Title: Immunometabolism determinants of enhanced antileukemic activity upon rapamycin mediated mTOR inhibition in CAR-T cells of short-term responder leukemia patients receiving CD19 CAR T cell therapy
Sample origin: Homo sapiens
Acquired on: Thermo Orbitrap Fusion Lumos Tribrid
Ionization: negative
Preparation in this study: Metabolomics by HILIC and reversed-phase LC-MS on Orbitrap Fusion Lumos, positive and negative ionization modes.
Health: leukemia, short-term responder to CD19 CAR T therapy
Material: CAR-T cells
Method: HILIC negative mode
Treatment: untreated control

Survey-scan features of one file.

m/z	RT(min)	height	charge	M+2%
325.1844	9.67	6.6e4	-	-
250.0526	9.67	4.3e4	-	-
114.9341	9.68	1.7e5	-	-
289.9991	9.68	7.7e4	-	-
309.1709	9.68	7.4e4	-	-
173.0455	9.69	6.4e4	-	-
357.0618	9.69	6.3e4	-	-
264.0659	9.69	6.0e4	-	-
174.8871	9.69	5.2e4	-	-
114.9206	9.70	1.2e5	-	-
121.9441	9.70	9.9e4	-	-
119.9470	9.72	3.1e5	-	-
98.0248	9.72	2.2e5	-	-
161.9137	9.72	1.0e5	-	-
131.0714	9.72	6.5e4	-	-
201.9061	9.72	4.4e4	-	-
298.0699	9.73	3.7e5	-	-
325.0890	9.73	2.5e5	1	-
300.0670	9.73	1.2e5	-	-
124.1219	9.73	8.1e4	-	-
118.9269	9.73	9.6e4	-	-
196.9019	9.73	8.2e4	-	-
164.8363	9.73	7.0e4	-	-
192.9586	9.74	1.1e5	-	-
155.0098	9.74	5.5e4	-	-
248.0710	9.74	4.9e4	-	-
212.0905	9.74	4.5e4	-	-
218.1033	9.75	2.9e5	1	-
96.9763	9.75	2.4e5	-	-
177.9032	9.75	4.4e4	-	-
172.8305	9.76	2.1e5	1	40
327.0213	9.76	6.7e4	-	-
158.9932	9.76	4.9e4	-	-
155.0018	9.77	4.6e5	-	-
170.8332	9.77	3.6e5	-	-
168.8362	9.77	2.5e5	-	-
116.0100	9.77	2.2e5	-	-
325.0243	9.77	1.9e5	-	-
352.0433	9.77	9.1e4	-	-
144.9235	9.77	6.2e4	-	-
98.9720	9.78	4.9e5	-	-
73.0295	9.78	4.0e5	-	-
115.0401	9.78	2.0e5	-	-
236.9712	9.78	4.7e4	-	-
156.9975	9.79	1.5e5	-	-
116.9725	9.79	1.5e5	-	-
340.9982	9.79	9.8e4	-	-
118.9696	9.79	5.2e4	-	-
172.9579	9.80	5.0e5	-	-
108.9020	9.80	2.7e5	-	-
236.9529	9.80	1.9e5	-	-
110.8991	9.80	1.6e5	-	-
135.9209	9.80	1.3e5	-	-
239.0076	9.80	1.1e5	-	-
154.9475	9.80	9.9e4	-	-
174.9540	9.80	9.7e4	-	-
256.9610	9.80	7.0e4	-	-
173.9575	9.80	5.4e4	-	-
232.9792	9.80	4.9e4	-	-
143.9915	9.80	4.2e4	-	-
132.9465	9.81	3.8e5	-	-
196.9943	9.81	2.4e5	-	-
263.0520	9.81	2.3e5	1	-
134.9436	9.81	1.4e5	-	-
87.0200	9.81	1.3e5	-	-
162.9399	9.81	1.1e5	-	-
127.0013	9.81	8.2e4	-	-
119.0170	9.82	4.7e5	-	-
221.0307	9.82	2.0e5	-	-
115.0401	9.82	1.8e5	-	-
159.9652	9.82	1.7e5	-	-
328.9005	9.82	1.5e5	-	-
244.0826	9.82	1.4e5	-	-
426.8775	9.82	1.2e5	-	-
262.0932	9.82	8.4e4	-	-
134.0473	9.82	4.9e4	-	-
273.9786	9.82	4.9e4	-	-
281.1076	9.82	4.2e4	-	-
144.9733	9.82	1.5e5	-	-
129.0558	9.82	1.4e5	-	-
263.0971	9.83	5.1e5	1	5
147.0677	9.83	7.7e4	-	-
233.0866	9.83	6.5e4	-	-
157.0097	9.84	8.0e4	-	-
156.9735	9.84	8.0e4	-	-
146.9261	9.86	7.3e4	-	-
551.9012	9.86	5.6e4	-	-
324.9136	9.86	4.4e4	-	-
163.9415	9.86	4.2e4	-	-
632.8610	9.87	1.4e5	1	43
454.9190	9.87	1.1e5	-	-
156.7204	9.87	5.8e4	-	-
97.9773	9.87	5.4e4	-	-
646.8769	9.88	5.3e5	1	45
132.9465	9.88	4.4e5	-	-
744.8546	9.88	1.7e5	1	53
115.0401	9.88	1.6e5	-	-
356.9415	9.88	1.1e5	-	-
187.0014	9.88	1.0e5	-	-
330.8980	9.88	1.0e5	-	-
171.0065	9.88	9.6e4	-	-
428.8751	9.88	8.2e4	-	-
552.8969	9.88	7.8e4	-	-
524.8551	9.88	7.3e4	-	-
526.8524	9.88	5.1e4	-	-
650.8745	9.88	4.8e4	-	-
622.8322	9.88	4.7e4	-	-
242.9503	9.88	4.5e4	-	-
436.9065	9.89	4.9e5	1	29
73.0295	9.89	3.7e5	-	-
240.9523	9.89	2.9e5	-	-
534.8839	9.89	2.0e5	1	36
128.9596	9.89	1.3e5	-	-
336.9711	9.89	1.1e5	-	-
394.2519	9.89	1.0e5	-	-
210.9626	9.89	7.2e4	-	-
730.8387	9.89	4.2e4	-	-
139.9757	9.90	7.1e4	-	-
238.9940	9.90	6.1e4	-	-
280.9656	9.90	5.2e4	-	-
159.1253	9.90	4.7e4	-	-
143.9707	9.90	4.1e4	-	-
228.0643	9.91	2.3e5	1	-
156.9763	9.91	1.7e5	-	-
132.9295	9.91	6.0e4	-	-
154.8987	9.91	4.3e4	-	-
112.9225	9.92	2.5e5	-	-
130.9312	9.92	1.4e5	-	-
73.0295	9.95	3.6e5	-	-
87.0200	9.95	9.0e4	-	-
123.9020	9.96	1.3e5	-	-
221.0601	9.96	9.6e4	-	-
221.0307	9.97	2.4e5	-	-
273.9787	9.97	6.0e4	-	-
131.0907	9.97	4.1e4	-	-
96.9763	9.98	1.2e5	-	-
87.0200	9.99	3.1e5	-	-
434.9481	9.99	7.7e4	-	-
132.9464	10.00	3.2e5	-	-
87.0088	10.00	2.3e5	1	-
295.0646	10.00	5.1e4	-	-
271.1035	10.00	5.0e4	-	-
159.9653	10.01	1.9e5	-	-
132.9465	10.02	3.4e5	-	-
123.9021	10.02	2.3e5	-	-
218.0518	10.02	5.7e4	1	-
162.9399	10.03	1.4e5	-	-
114.9363	10.03	8.0e4	-	-
112.9226	10.04	2.5e5	-	-
125.8999	10.04	1.0e5	-	-
198.9904	10.05	5.4e4	-	-
160.0615	10.05	4.2e4	-	-
116.0354	10.06	1.3e5	-	-
98.9720	10.07	5.6e5	-	-
115.0401	10.08	2.0e5	-	-
135.9210	10.09	1.2e5	-	-
100.9337	10.10	1.1e5	-	-
236.9528	10.11	2.8e5	-	-
87.0088	10.11	2.5e5	-	-
212.9648	10.11	4.9e4	-	-
196.9943	10.11	3.1e5	-	-
235.0758	10.11	9.5e4	1	-
314.9802	10.11	5.3e4	-	-
250.9816	10.12	1.8e5	-	-
177.0339	10.12	1.5e5	-	-
174.9540	10.12	1.4e5	-	-
256.9610	10.12	1.1e5	-	-
252.9784	10.12	8.9e4	-	-
270.9350	10.12	6.4e4	-	-
176.9494	10.13	5.2e4	-	-
328.9590	10.13	4.2e4	-	-
196.9018	10.14	6.7e4	-	-
239.9701	10.14	6.1e4	-	-
234.9210	10.14	6.0e4	-	-
115.9208	10.14	5.2e4	-	-
155.0019	10.15	3.9e5	-	-
146.9660	10.16	3.7e5	-	-
194.9059	10.16	3.5e5	-	-
154.9475	10.16	1.7e5	-	-
244.0674	10.16	1.1e5	-	-
148.0438	10.16	8.6e4	-	-
278.0004	10.16	7.6e4	-	-
292.9459	10.16	5.9e4	-	-
233.9243	10.16	5.7e4	-	-
361.1552	10.16	5.5e4	-	-
144.9235	10.16	5.0e4	-	-
264.0659	10.16	4.5e4	-	-
114.9205	10.17	9.5e4	-	-
158.9391	10.18	4.5e5	-	-
108.9020	10.18	4.4e5	-	-
136.8917	10.18	4.1e5	-	-
92.9280	10.18	3.7e5	-	-
219.0454	10.18	3.7e5	1	-
170.8332	10.18	3.6e5	-	-
110.8991	10.18	3.1e5	-	-
160.8420	10.18	2.9e5	-	-
173.0042	10.18	2.7e5	-	-
162.8391	10.18	2.7e5	-	-
168.8362	10.18	2.5e5	-	-
94.9251	10.18	2.3e5	-	-
263.9498	10.18	2.3e5	-	-
172.8305	10.18	2.0e5	-	-
119.9470	10.18	1.9e5	-	-
117.9287	10.18	1.8e5	1	-
115.0037	10.18	1.4e5	-	-
135.8948	10.18	1.4e5	-	-
96.9697	10.18	1.3e5	-	-
213.8798	10.18	1.2e5	-	-
116.0100	10.18	1.1e5	-	-
191.0198	10.18	1.1e5	-	-
192.9586	10.18	1.0e5	-	-
327.0005	10.18	9.3e4	-	-
195.0448	10.18	9.3e4	-	-
175.0012	10.18	8.9e4	-	-
265.9470	10.18	7.4e4	-	-
212.9272	10.18	7.0e4	-	-
121.9441	10.18	6.5e4	-	-
130.9573	10.18	6.4e4	-	-
137.9181	10.18	5.5e4	-	-
288.9088	10.19	1.1e5	-	-
209.9342	10.19	8.2e4	-	-
114.9341	10.19	7.9e4	-	-
99.9258	10.19	7.0e4	-	-
232.9247	10.20	3.7e5	-	-
286.9119	10.20	2.3e5	-	-
173.9575	10.20	9.4e4	-	-
272.8832	10.20	8.8e4	-	-
218.0604	10.20	8.7e4	-	-
145.0506	10.20	7.5e4	-	-
236.9712	10.20	6.4e4	-	-
195.9058	10.20	5.9e4	-	-
349.0479	10.20	2.3e5	-	-
260.0710	10.20	2.2e5	-	-
232.9790	10.20	1.2e5	-	-
103.0401	10.20	8.9e4	-	-
313.9310	10.20	8.4e4	-	-
158.9931	10.20	7.5e4	-	-
113.9890	10.20	7.0e4	-	-
248.9734	10.20	6.6e4	-	-
237.9497	10.20	6.1e4	-	-
292.8915	10.20	6.1e4	-	-
239.9451	10.20	4.3e4	-	-
187.0976	10.22	5.0e4	-	-
210.9314	10.23	3.9e5	-	-
235.9536	10.23	2.3e5	-	-
325.0034	10.23	1.9e5	-	-
309.0295	10.23	1.5e5	1	-
352.0224	10.23	7.9e4	-	-
159.9392	10.24	5.9e4	-	-
85.0044	10.25	4.1e5	-	-
129.0306	10.25	3.2e5	-	-
117.9287	10.26	1.6e5	-	-
86.0248	10.26	1.5e5	-	-
132.8679	10.28	1.0e5	-	-
309.0940	10.28	7.5e4	-	-
191.0496	10.28	4.3e4	-	-
113.0244	10.29	3.5e5	-	-
121.0295	10.29	1.8e5	-	-
221.0601	10.29	1.6e5	1	-
336.0485	10.29	7.0e4	-	-
290.9688	10.29	5.4e4	-	-
311.0264	10.29	5.2e4	-	-
273.0527	10.29	5.0e4	-	-
129.0558	10.29	1.5e5	-	-
99.0088	10.29	8.6e4	-	-
325.1844	10.29	4.3e4	-	-
118.9269	10.30	4.5e4	-	-
122.9758	10.30	4.2e4	-	-
114.0197	10.31	4.9e4	-	-
269.0812	10.33	2.8e5	1	-
333.0739	10.33	2.8e5	-	-
121.0444	10.33	1.3e5	-	-
201.0255	10.33	1.2e5	-	-
121.0295	10.34	1.8e5	-	-
234.9758	10.34	1.7e5	-	-
72.9931	10.34	1.3e5	-	-
211.0758	10.34	1.1e5	-	-
129.0194	10.34	5.9e4	-	-
78.9591	10.34	4.6e4	-	-
277.0330	10.34	4.4e4	-	-
261.9786	10.34	4.4e4	-	-
270.9261	10.34	4.3e4	-	-
294.1793	10.34	4.2e4	-	-
144.0302	10.35	5.0e5	1	-
126.0197	10.35	4.1e5	1	-
165.0193	10.35	2.7e5	1	-
115.0401	10.35	1.9e5	-	-
250.0867	10.35	1.7e5	1	-
103.0037	10.35	1.0e5	-	-
82.0298	10.35	9.3e4	-	-
337.0543	10.35	5.0e4	-	-
201.9889	10.35	4.5e4	-	-
348.0159	10.35	4.5e4	-	-
131.0350	10.36	2.3e5	1	-
88.0040	10.36	2.2e5	-	-
268.0676	10.36	8.5e4	-	-
159.0663	10.36	8.3e4	-	-
285.9998	10.36	7.2e4	-	-
226.0334	10.36	5.3e4	-	-
314.9289	10.36	5.1e4	-	-
237.0915	10.36	4.5e4	-	-
254.9609	10.37	1.7e5	-	-
299.0061	10.37	1.1e5	-	-
100.0041	10.37	4.9e4	-	-
96.9763	10.38	3.1e5	-	-
116.9725	10.38	2.8e5	-	-
156.9971	10.38	1.8e5	-	-
170.0071	10.38	1.0e5	-	-
356.0899	10.38	6.5e4	-	-
358.9462	10.38	6.4e4	-	-
300.0572	10.38	6.3e4	-	-
276.9427	10.38	4.9e4	-	-
255.0722	10.38	4.8e4	-	-
336.9642	10.38	4.6e4	-	-
87.0088	10.38	3.9e5	-	-
293.0490	10.38	2.6e5	1	-
269.0879	10.38	2.1e5	-	-
403.0002	10.38	1.1e5	-	-
320.9971	10.38	1.1e5	-	-
334.0136	10.38	4.6e4	-	-
359.1196	10.38	4.2e4	-	-
71.0138	10.39	4.0e5	1	-
225.0615	10.39	9.7e4	-	-
485.0029	10.39	6.7e4	-	-
128.0353	10.39	4.2e4	-	-
304.1854	10.40	5.7e5	1	-
143.9913	10.40	2.7e5	-	-
194.9886	10.40	2.6e5	-	-
95.0139	10.40	8.3e4	-	-
99.0452	10.40	4.3e4	-	-
239.0597	10.41	1.0e5	-	-
201.0200	10.41	9.5e4	-	-
264.9916	10.41	6.8e4	-	-
187.0975	10.41	6.0e4	-	-
161.0455	10.42	5.6e5	-	-
534.1378	10.42	4.2e5	1	-
321.0803	10.42	3.6e5	-	-
238.0931	10.42	1.7e5	-	-
116.0717	10.42	1.5e5	-	-
85.0295	10.42	1.5e5	-	-
118.9696	10.43	2.8e5	-	-
82.0032	10.43	2.6e5	-	-
616.1413	10.43	2.3e5	-	-
698.1439	10.43	2.2e5	-	-
171.0276	10.46	4.5e5	-	-
139.2342	10.46	2.7e5	-	-
144.0241	10.46	2.6e5	-	-
250.0868	10.46	2.4e5	-	-
375.0151	10.46	2.2e5	-	-
99.0063	10.46	2.1e5	-	-
358.9948	10.46	1.9e5	-	-
473.3312	10.46	1.3e5	-	-
276.9917	10.47	1.9e5	-	-
364.9792	10.48	1.7e5	-	-
141.2473	10.48	1.7e5	-	-
310.8288	10.48	1.1e5	-	-
76.2557	10.49	5.0e5	-	-
96.7564	10.49	4.6e5	-	-
76.2571	10.49	3.9e5	-	-
280.9786	10.49	3.4e5	-	-
142.8334	10.49	2.8e5	-	-
178.2952	10.49	2.7e5	-	-
237.0355	10.49	2.1e5	-	-
157.0120	10.49	2.0e5	-	-
117.2597	10.49	1.9e5	-	-
691.1994	10.49	1.7e5	-	-
129.0058	10.49	1.6e5	-	-
362.9821	10.50	4.1e5	-	-
96.7584	10.50	3.3e5	-	-
401.0414	10.50	3.3e5	-	-
797.5458	10.50	2.7e5	-	-
444.9859	10.50	2.2e5	-	-
85.5938	10.50	1.3e5	-	-
70.3378	10.51	5.8e5	-	-
155.0326	10.51	4.9e5	-	-
140.7869	10.51	3.6e5	-	-
70.3391	10.51	2.8e5	-	-
79.4495	10.51	2.4e5	-	-
141.2487	10.51	2.0e5	-	-
141.0356	10.52	5.7e5	-	-
223.0304	10.52	4.6e5	-	-
82.0033	10.52	3.9e5	-	-
305.0554	10.52	3.8e5	-	-
756.0410	10.52	3.6e5	-	-
319.0383	10.52	2.7e5	-	-
223.0402	10.52	2.2e5	-	-
117.2573	10.52	2.1e5	-	-
143.0239	10.52	2.0e5	-	-
96.9764	10.52	1.0e5	-	-
127.9966	10.53	3.7e5	-	-
161.0455	10.55	1.3e5	-	-
87.0088	10.56	3.9e5	-	-
71.0139	10.56	7.5e4	-	-
534.0230	10.57	4.6e5	-	-
73.0295	10.57	4.3e5	-	-
780.0340	10.57	1.2e5	-	-
222.0553	10.57	1.2e5	-	-
348.0847	10.57	8.8e4	-	-
271.0040	10.58	3.4e5	-	-
616.0266	10.58	3.1e5	-	-
